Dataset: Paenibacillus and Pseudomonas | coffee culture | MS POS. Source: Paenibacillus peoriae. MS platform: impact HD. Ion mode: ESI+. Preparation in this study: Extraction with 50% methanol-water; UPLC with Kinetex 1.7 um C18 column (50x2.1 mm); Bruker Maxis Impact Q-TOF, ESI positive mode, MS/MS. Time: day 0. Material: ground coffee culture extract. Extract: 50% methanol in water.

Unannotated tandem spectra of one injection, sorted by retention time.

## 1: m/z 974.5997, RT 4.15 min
86.0485:23
140.1056:21
183.1188:15
211.1157:20
229.1297:56
251.1168:24
281.1298:15
338.1956:21
467.3088:18
483.2719:16
527.2800:42
546.3157:19
564.3377:19
620.3917:29
678.3489:42
709.4383:23
734.4460:23
971.5353:32
972.4012:16
972.4958:33
972.5425:34
974.6007:1000

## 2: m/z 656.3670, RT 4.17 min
70.0123:167
86.0481:25
156.0683:29
171.1162:46
183.1187:60
184.0779:74
195.0596:26
217.1063:28
229.1301:1000
230.1333:132
245.1056:23
253.1368:30
281.1306:463
282.1330:92
400.2157:22
428.2126:52
653.2786:22
654.3651:29

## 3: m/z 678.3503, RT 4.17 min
86.0478:52
120.0393:55
207.0861:122
217.1087:43
228.1470:39
229.1298:151
230.1330:37
378.2255:36
382.1653:52
422.1976:43
468.2042:37
494.2661:43
495.2534:75
565.2626:273
566.2687:102
675.2885:44
675.3640:74
676.2647:49
676.3260:38
676.3839:53
676.4568:36
678.3510:1000

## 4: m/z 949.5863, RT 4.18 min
86.0479:43
225.0986:59
263.1524:52
310.1950:40
320.1438:41
338.1918:134
406.2597:67
437.2658:126
519.3524:132
520.3078:116
538.3195:76
619.3841:142
620.3841:45
630.4252:95
632.4423:80
637.3918:47
708.4326:128
709.4365:58
946.5195:47
947.5293:108
947.5864:88
949.5856:1000

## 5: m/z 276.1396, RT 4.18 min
96.0020:51
110.0176:128
124.0345:92
137.0236:55
137.0425:50
148.0402:63
151.0626:61
160.0459:47
163.0471:51
164.0739:70
166.0903:1000
167.0921:153
176.0449:58
188.0427:51
188.0773:54
190.0576:55
218.0586:57
218.0912:67
219.0430:94
230.0954:64
274.1228:103
276.1418:143

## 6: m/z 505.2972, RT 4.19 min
86.0481:71
136.0382:58
150.0557:299
154.0886:47
156.1395:60
178.0554:233
180.1202:94
195.0587:105
208.1171:159
210.0981:55
219.1234:73
236.1155:589
237.1179:51
264.1128:174
291.1522:62
299.1813:54
321.2133:52
349.2107:1000
350.2139:103
377.2090:87
395.2193:99
503.2175:68

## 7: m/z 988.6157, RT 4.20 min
86.0480:14
211.1178:15
229.1296:15
320.1450:11
393.2421:15
394.2423:14
489.3029:11
572.3420:11
582.3677:15
633.4007:12
634.4010:15
652.4083:12
678.3486:37
679.3510:19
722.4523:13
723.4480:17
875.5324:17
876.5381:11
984.6230:58
985.6235:85
986.6299:46
988.6168:1000

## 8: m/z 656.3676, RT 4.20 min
70.0126:127
86.0478:26
154.0885:41
157.1005:31
171.1166:72
183.1210:38
184.0760:20
217.1059:27
229.1303:1000
230.1340:128
231.1358:20
253.1330:22
281.1314:496
282.1331:77
305.1700:28
428.2109:42
653.2476:24
653.3549:21
654.3453:34

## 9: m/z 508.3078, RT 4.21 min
86.0481:96
120.0398:92
132.0428:101
150.0557:426
158.0842:57
159.0588:66
178.0554:246
180.1178:83
195.0591:291
208.1179:156
210.0960:57
219.1238:147
236.1152:509
237.1189:96
238.1178:59
264.1144:139
299.1783:100
349.2103:1000
350.2132:226
395.2194:100
506.2196:104
508.3083:410

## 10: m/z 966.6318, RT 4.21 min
86.0475:264
211.1165:488
229.1297:413
239.1174:278
310.1942:621
352.2095:701
368.2383:246
393.2391:598
411.2519:459
451.2843:655
492.3139:343
534.3254:582
535.3313:229
552.3353:396
581.3629:497
633.3945:929
634.4037:296
651.4092:448
722.4507:812
723.4486:389
963.5991:1000
964.6085:619

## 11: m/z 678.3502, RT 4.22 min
70.0126:41
86.0475:51
154.0879:41
171.1167:37
182.0879:52
183.1193:39
210.0858:92
229.1301:252
279.1516:46
307.1456:42
334.2199:42
336.2367:42
382.1643:39
422.1947:45
495.2530:94
565.2617:271
566.2661:104
675.3553:53
676.2748:45
676.3259:46
676.3602:46
678.3488:1000

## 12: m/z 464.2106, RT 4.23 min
118.0229:24
136.0372:96
165.0216:39
167.0861:26
182.0518:48
187.0566:1000
188.0597:159
190.0571:35
193.1044:277
194.1069:29
195.0589:37
221.1030:206
222.1053:31
232.1077:24
246.1265:51
255.1273:135
349.1952:27
351.2099:34
439.2168:49
462.1915:33
462.2884:41
464.2117:323

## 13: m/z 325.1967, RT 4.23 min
80.9843:49
82.0155:175
96.0352:54
105.0248:42
136.0726:54
137.0217:62
138.0898:1000
139.0936:106
147.0464:37
166.0924:54
166.1267:39
181.1004:40
188.0747:45
201.0706:39
251.1901:211
252.1953:43
255.0438:40
278.1041:38
297.2004:426
298.2032:74
323.1254:74
323.1675:42

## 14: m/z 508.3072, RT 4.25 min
80.9826:43
86.0476:89
126.0514:51
150.0551:179
158.0837:113
178.0552:116
180.1180:55
195.0588:150
208.1167:90
210.0964:43
236.1154:607
237.1184:119
264.1120:181
299.1782:55
349.2100:1000
350.2150:165
377.2047:71
395.2184:103
396.2351:50
506.2102:59
506.2559:44
508.3075:365

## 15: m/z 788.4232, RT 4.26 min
86.0478:45
120.0395:26
136.0378:20
152.0722:16
171.1176:36
183.1185:18
195.0569:21
211.1175:19
229.1292:21
245.1040:18
282.1591:20
392.2418:27
476.2688:61
477.2728:20
717.3840:118
718.3838:48
785.3167:25
785.3806:25
785.4399:32
786.3225:19
786.4056:45
788.4219:1000

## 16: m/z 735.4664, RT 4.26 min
86.0490:40
183.1174:26
195.0560:29
228.1432:24
229.1301:71
245.1066:23
336.2367:27
359.1443:22
437.2645:22
509.2821:21
620.3629:115
621.3684:30
622.3776:130
623.3828:35
691.4349:28
732.2815:22
732.3677:34
732.4355:41
733.2922:19
733.3574:45
733.4514:753
735.4662:1000

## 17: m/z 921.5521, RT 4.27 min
86.0493:43
171.1165:67
307.2160:42
341.2292:165
355.2287:39
369.2625:87
397.2939:119
408.2406:43
467.3152:39
475.2513:41
476.2638:48
494.3542:69
522.3847:72
550.4187:95
590.3542:59
607.3126:39
679.4075:51
918.5040:95
919.4230:38
919.5057:115
919.6156:58
921.5508:1000

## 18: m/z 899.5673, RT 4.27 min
86.0478:174
216.0770:134
241.1320:141
320.1454:339
326.2299:138
327.2336:64
341.2284:66
354.2252:1000
355.2281:225
397.1777:117
433.2368:83
467.3157:929
468.2189:154
468.3206:224
523.3740:59
580.4059:251
581.3005:86
581.4080:77
652.3294:63
896.4281:64
896.5049:64
897.4693:78

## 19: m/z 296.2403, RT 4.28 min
81.0211:153
93.0233:110
95.0391:121
105.0244:110
107.0423:156
109.0580:106
117.0281:101
131.0488:122
135.0784:212
147.0453:100
147.0791:115
152.0586:169
166.0763:104
173.1032:147
179.1116:275
181.1028:1000
182.1048:112
224.0832:117
237.0818:115
240.0779:122
252.0759:120
294.0988:169

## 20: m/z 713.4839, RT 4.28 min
86.0477:236
120.0397:141
183.0808:198
186.1171:216
195.0597:131
198.1218:236
201.0958:180
245.1646:129
272.1394:186
281.1680:214
297.1630:1000
298.1636:152
299.1789:411
325.1375:148
334.2218:164
380.2453:294
396.2380:429
398.2509:344
467.2791:208
469.2946:320
711.3213:130
711.3763:134

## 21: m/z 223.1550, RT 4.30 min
83.0123:81
109.0143:72
110.0054:129
111.0124:1000
120.0027:73
123.0518:98
125.0291:110
137.0336:107
138.0411:316
146.0604:82
152.0603:81
153.0678:813
154.0703:129
165.0706:93
167.0858:228
180.0518:89
180.0938:195
181.1026:79
182.0557:77
195.0617:67
211.0884:75
223.1550:341

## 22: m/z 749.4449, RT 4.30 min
86.0462:55
120.0405:42
173.0620:57
211.1158:45
235.1204:376
236.1234:42
324.2142:89
338.2526:51
340.1664:45
352.2089:178
353.2123:43
411.2621:46
465.3036:95
466.3026:42
506.2935:47
636.3535:116
746.3051:50
746.3511:51
746.3888:59
747.3848:74
747.4609:110
749.4466:1000

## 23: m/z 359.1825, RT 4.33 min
82.0161:53
96.0352:27
121.0614:50
138.0900:1000
139.0927:117
172.0799:86
285.1778:139
286.1807:22
331.1875:544
332.1907:118

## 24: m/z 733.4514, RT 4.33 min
120.0402:74
183.1192:62
229.1302:44
245.1633:34
299.1777:32
335.2029:71
412.2384:30
413.2355:40
420.1389:32
469.2973:46
486.2885:29
507.2725:33
574.3555:29
620.3627:150
621.3629:61
622.3812:53
730.3996:54
730.4869:38
731.3151:37
731.3920:43
731.4727:152
733.4515:1000

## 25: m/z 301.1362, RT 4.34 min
80.9831:52
91.0077:69
95.0029:45
117.0266:34
118.0233:192
146.0227:39
169.0678:42
174.0595:44
187.0568:1000
188.0602:129
190.0585:53
198.0666:34
200.0791:84
226.0989:34
240.0809:36
243.0834:46
254.0959:50
255.1297:39
256.1079:34
258.0927:35
299.1291:52
301.1393:254

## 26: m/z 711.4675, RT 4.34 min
86.0484:292
173.0605:220
183.0831:88
186.1184:92
198.1207:143
227.1479:87
245.1642:98
254.1284:107
297.1636:592
299.1797:100
311.2166:1000
312.2197:241
335.2050:176
368.2423:136
396.2392:284
398.2559:97
424.3091:683
425.3094:210
467.2791:161
469.2947:90
537.3961:97
709.3833:94

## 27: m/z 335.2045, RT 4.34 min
95.0036:140
95.9979:193
121.0305:134
150.0913:142
187.0503:126
190.0912:141
195.0600:176
219.0878:142
227.0728:132
237.0967:160
245.1066:186
256.0898:138
266.0993:151
270.0923:134
278.0933:190
279.0844:183
289.1169:129
306.1273:142
309.1977:137
333.1112:190
333.1460:285
335.2048:1000

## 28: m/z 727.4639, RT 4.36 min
72.0288:133
86.0481:47
157.0997:105
171.0809:46
185.0981:97
245.1633:92
285.1620:43
295.1472:223
296.1509:41
313.1593:503
314.1631:79
366.2274:55
384.2386:114
394.2231:666
395.2268:155
412.2356:1000
413.2384:233
414.2401:40
483.2766:806
484.2798:218
485.2820:39
596.3660:66

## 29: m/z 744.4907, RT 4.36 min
72.0291:89
157.0992:86
185.0980:90
245.1639:82
295.1474:93
313.1601:313
314.1644:56
384.2390:101
394.2234:480
395.2276:96
412.2348:902
413.2386:208
483.2762:1000
484.2802:268
485.2808:49
523.2717:65
590.3516:63
596.3648:161
597.3664:57
636.3578:424
637.3607:67
705.4171:49

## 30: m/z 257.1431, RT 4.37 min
79.0041:77
96.9944:181
98.9290:95
105.0269:1000
108.9954:129
123.0155:246
124.0231:329
137.0342:350
146.0240:74
153.0672:723
154.0717:79
160.0419:82
173.0762:118
174.0579:105
186.0607:74
187.0573:201
200.0750:73
213.0541:79
214.0600:85
228.1024:127
255.0965:93
257.1431:724

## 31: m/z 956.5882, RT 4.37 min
86.0482:30
297.1639:54
320.1427:71
352.2456:23
377.1737:29
409.2242:33
410.2563:102
411.2553:26
433.2351:28
465.3368:27
521.3177:27
523.3464:114
524.3514:27
636.4357:44
646.3787:108
647.3843:46
843.5079:35
952.5609:82
953.5676:127
954.5245:42
954.5693:33
956.5875:1000

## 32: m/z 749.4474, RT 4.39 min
235.1196:11
338.2517:25
339.2567:6
398.2310:19
413.2378:8
437.2650:7
461.3063:6
484.2807:7
523.2714:23
524.2736:11
590.3510:18
592.3319:13
618.3469:10
636.3600:168
637.3612:52
638.3643:12
640.3387:7
705.4191:16
731.4343:9
746.4696:16
747.4628:10
749.4467:1000

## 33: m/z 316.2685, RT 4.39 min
81.0201:561
83.0367:369
93.0227:212
95.0394:1000
97.0556:289
105.0260:151
107.0420:294
109.0576:830
119.0432:363
121.0605:262
123.0766:261
133.0629:459
135.0790:210
137.0584:148
137.0952:165
141.0905:138
147.0813:394
155.0723:149
155.1079:255
161.0996:320
245.2031:397
263.2165:265

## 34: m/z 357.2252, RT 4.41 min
86.0485:1000
95.0024:115
105.0263:112
122.0203:109
132.0621:171
138.0913:667
147.0825:108
172.0816:236
191.0433:109
217.0645:113
226.1049:111
245.1056:113
259.1236:369
272.1089:117
283.0843:106
285.1830:107
310.1635:113
313.1107:127
313.1718:117
331.1879:355
355.1207:144
355.1665:162

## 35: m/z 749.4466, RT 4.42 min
86.0481:7
338.2513:11
398.2336:15
413.2384:8
436.2334:7
437.2621:9
478.2850:9
523.2685:21
590.3508:24
592.3310:9
618.3472:12
636.3588:154
637.3621:41
638.3594:13
640.3325:8
705.4209:18
706.4298:9
731.4426:13
746.3865:7
746.4571:16
747.4559:14
749.4469:1000

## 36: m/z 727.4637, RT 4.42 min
72.0283:109
74.0085:50
86.0477:77
136.0370:63
157.0992:117
171.0820:50
185.0990:130
245.1633:94
295.1476:242
313.1591:494
314.1646:100
338.2514:65
366.2249:69
384.2391:124
394.2236:665
395.2266:198
412.2352:1000
413.2381:196
416.2094:75
483.2767:765
484.2787:240
596.3630:78

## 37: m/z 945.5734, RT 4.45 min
86.0482:7
211.1164:8
309.1621:9
310.1693:7
310.1965:8
352.2097:10
393.2384:29
409.2448:7
451.2871:7
491.2817:11
492.2875:12
510.2994:9
534.3260:13
590.3551:10
591.3571:14
609.3669:7
633.4005:12
680.4084:17
681.4133:7
832.4834:35
833.4867:13
945.5738:1000

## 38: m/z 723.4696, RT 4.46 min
86.0483:383
87.0521:23
173.0603:453
174.0625:39
286.1584:69
297.2009:186
298.2033:36
313.1599:22
325.1973:1000
326.2004:195
327.2036:26
336.2362:23
338.2528:64
394.2227:33
410.2926:48
412.2349:50
438.2895:696
439.2925:182
440.2954:25
483.2779:40
551.3799:87
552.3840:33

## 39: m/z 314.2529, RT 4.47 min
67.0010:176
79.0045:214
81.0204:688
83.0362:340
93.0237:243
95.0393:1000
97.0552:347
107.0415:336
109.0580:883
119.0441:206
121.0603:208
123.0764:503
133.0631:411
135.0789:278
137.0953:220
141.0909:266
147.0818:371
155.0732:178
155.1089:343
161.0999:200
245.2042:198
263.2162:232

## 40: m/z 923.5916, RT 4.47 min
196.0685:142
201.0946:72
272.1400:94
281.1670:179
309.1639:598
310.1674:136
380.2440:87
408.2395:577
409.2425:141
491.2813:908
492.2853:260
509.2930:545
510.2944:130
590.3557:1000
591.3570:347
608.3664:391
609.3695:149
679.4059:812
680.4087:285
681.4112:72
792.4907:144
793.4959:75

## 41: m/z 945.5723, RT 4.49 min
309.1642:9
320.1436:10
327.2148:7
393.2406:12
409.2386:8
440.3054:6
491.2785:7
492.2854:7
509.2924:6
510.2985:7
590.3603:8
591.3576:14
679.4041:7
680.4086:15
681.4119:7
786.4787:5
814.4672:7
832.4865:28
833.4940:11
942.5377:6
943.5092:5
945.5729:1000

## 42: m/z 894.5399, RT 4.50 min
86.0473:9
239.1520:13
320.1464:17
321.1490:10
327.2122:19
328.2151:10
352.2469:27
394.2207:5
412.2348:6
440.3033:11
441.3116:11
442.3090:6
465.3386:25
483.2755:8
553.3958:5
578.4268:8
584.3412:14
747.4681:62
748.4691:22
891.5074:6
892.5204:21
894.5397:1000

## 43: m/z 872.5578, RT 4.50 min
86.0483:149
155.0475:68
214.1184:77
223.0840:21
227.1514:26
299.2163:24
320.1448:413
321.1498:67
325.1982:27
327.2129:1000
328.2169:192
412.3069:28
433.2379:68
434.2410:25
438.2885:24
440.3051:755
441.3072:202
442.3101:32
553.3932:179
554.3958:59

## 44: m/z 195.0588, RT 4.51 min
83.0110:52
108.9965:32
110.0283:222
123.0025:107
138.0286:1000
139.0310:64
195.0590:305

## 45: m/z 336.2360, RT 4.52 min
80.9833:22
95.0376:29
120.0391:23
150.0912:35
152.1067:28
180.0695:444
181.0694:32
194.0861:114
223.0735:50
241.0855:77
242.0923:24
253.0794:24
259.1021:142
263.1905:24
280.1216:25
309.2001:98
310.2050:30
321.2028:33
334.0886:22
334.1252:28
334.2235:144
336.2362:1000

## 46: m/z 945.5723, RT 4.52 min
309.1632:8
320.1484:12
327.2117:9
377.1708:8
393.2387:12
439.2463:8
492.2890:8
510.3334:9
517.3339:14
534.3270:9
591.3527:15
602.4276:11
629.3495:9
630.4238:20
631.3156:9
680.4023:14
832.4811:28
833.4839:16
942.5587:9
943.4979:11
943.5614:9
945.5731:1000

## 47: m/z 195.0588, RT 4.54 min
83.0113:56
108.9965:35
110.0283:195
123.0021:113
138.0286:1000
139.0317:53
195.0590:282

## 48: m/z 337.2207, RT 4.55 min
80.9835:206
147.0573:63
152.1075:103
161.0667:66
180.0693:261
180.1066:80
187.0469:87
194.0863:298
208.1071:129
228.0792:68
228.1149:76
265.0768:66
278.0964:66
293.1102:87
309.2028:112
311.2207:63
320.1156:80
335.1310:69
335.1584:77
335.1837:86
335.2226:93
337.2214:1000

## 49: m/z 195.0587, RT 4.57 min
83.0112:51
108.9965:34
110.0283:202
123.0022:115
138.0285:1000
139.0311:54
195.0587:303

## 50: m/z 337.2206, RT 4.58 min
80.9839:304
95.0013:98
95.0404:83
96.0378:88
150.0918:118
152.1070:573
153.1094:129
164.1101:222
180.0703:247
180.1059:99
221.1004:90
241.0586:89
255.0925:103
268.0753:88
277.0721:90
293.1472:181
308.0773:87
309.2005:356
311.2145:241
335.1400:126
335.2252:165
337.2203:1000

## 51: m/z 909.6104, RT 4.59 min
182.0874:447
267.1867:75
272.1414:77
295.1836:797
296.1877:132
311.2164:140
366.2631:115
377.1703:98
394.2592:721
395.2630:155
424.3060:115
477.3012:812
478.3044:249
495.3132:532
496.3161:126
576.3741:1000
577.3770:316
594.3854:346
595.3876:112
665.4256:831
666.4290:271
778.5138:159

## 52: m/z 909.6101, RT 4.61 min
154.0872:88
182.0871:446
272.1417:85
295.1842:792
296.1870:136
366.2623:114
371.2168:71
394.2597:681
395.2632:139
477.3016:783
478.3045:226
495.3136:509
496.3152:131
576.3743:1000
577.3771:332
578.3803:70
594.3866:364
595.3892:126
665.4261:822
666.4285:312
778.5125:152
779.5169:80

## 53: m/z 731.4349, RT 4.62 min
324.1749:7
407.2166:6
437.2649:16
459.2490:6
505.2574:27
506.2619:6
520.3060:10
572.3395:23
573.3431:6
600.3383:9
618.3470:161
619.3514:58
620.3530:12
731.4355:1000

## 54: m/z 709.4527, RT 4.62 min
72.0286:117
86.0484:41
157.0990:77
171.0801:43
183.0829:87
184.1020:36
185.0994:82
245.1632:59
254.1282:43
295.1476:683
296.1500:110
363.2133:26
366.2261:65
394.2234:1000
395.2266:255
396.2310:36
465.2653:466
466.2679:115
550.3442:35
578.3522:37
706.4633:56
707.4694:43

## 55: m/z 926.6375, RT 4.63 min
86.0480:118
182.0869:136
295.1834:271
302.1317:91
325.1970:525
326.1998:105
377.1707:1000
378.1738:206
394.2595:286
438.2886:701
439.2918:193
477.3015:333
495.3135:204
551.3779:235
576.3746:466
577.3777:153
594.3865:228
665.4261:544
666.4293:194
778.5147:183
779.5159:91
818.5062:111

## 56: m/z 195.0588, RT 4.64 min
83.0115:51
108.9964:31
110.0283:219
123.0024:111
138.0287:1000
139.0312:57
195.0593:302

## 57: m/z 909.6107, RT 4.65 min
154.0879:93
182.0873:473
272.1406:75
295.1836:843
296.1870:138
366.2625:106
371.2170:89
394.2599:668
395.2632:160
477.3016:806
478.3050:210
495.3130:518
496.3160:142
576.3742:1000
577.3779:316
578.3790:76
594.3857:360
595.3895:127
665.4258:818
666.4285:300
778.5126:165
779.5181:83

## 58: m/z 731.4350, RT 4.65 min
86.0483:6
195.0571:5
235.1184:6
324.1763:8
336.2404:5
395.2229:5
437.2666:21
438.2726:8
459.2413:6
487.2528:9
505.2605:30
506.2647:8
520.3074:14
572.3395:19
573.3453:7
600.3351:11
618.3485:183
619.3488:59
620.3524:14
728.4138:5
729.4122:6
731.4354:1000

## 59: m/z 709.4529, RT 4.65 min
72.0287:116
86.0478:71
157.0992:89
171.0806:52
183.0832:124
184.1022:56
185.0990:96
245.1629:98
254.1277:73
295.1475:808
296.1516:116
366.2252:111
394.2237:1000
395.2270:243
396.2273:50
437.1857:49
465.2649:417
466.2701:126
550.3483:43
578.3545:67
706.4667:88
707.4573:69

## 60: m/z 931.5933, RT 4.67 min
86.0482:19
155.0469:15
223.0810:8
302.1315:9
325.1967:56
326.2004:20
377.1712:86
378.1733:42
438.2883:50
439.2914:31
440.2972:7
490.2617:7
551.3779:12
552.3812:11
577.3769:8
666.4284:11
818.5075:26
819.5090:12
927.5602:16
928.5634:28
929.5673:15
931.5937:1000

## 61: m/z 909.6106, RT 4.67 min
154.0875:105
182.0870:534
267.1865:83
272.1396:78
295.1839:913
296.1872:160
366.2629:122
371.2181:88
394.2601:730
395.2638:174
477.3013:882
478.3044:287
495.3132:556
496.3177:139
576.3750:1000
577.3790:347
594.3855:402
595.3884:137
665.4257:825
666.4296:317
667.4335:79
778.5119:141

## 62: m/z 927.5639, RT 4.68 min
86.0479:114
182.0870:111
267.1856:153
295.1837:236
325.1974:531
377.1708:1000
378.1740:188
394.2592:261
438.2895:612
439.2918:156
477.3027:261
490.2628:100
495.3134:215
551.3808:212
576.3755:396
577.3772:122
594.3861:133
665.4275:446
666.4294:148
778.5118:138
818.5058:146
927.5618:749

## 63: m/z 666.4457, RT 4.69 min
86.0477:689
87.0496:51
116.0295:83
150.0567:87
154.0878:55
171.1167:64
195.0568:105
199.1521:86
229.1308:124
292.2066:55
297.1440:51
297.2003:109
325.1364:109
325.1971:1000
326.2013:267
438.2274:57
438.2904:576
439.2913:146
663.3528:80
663.4694:94
664.3614:74
664.4805:69
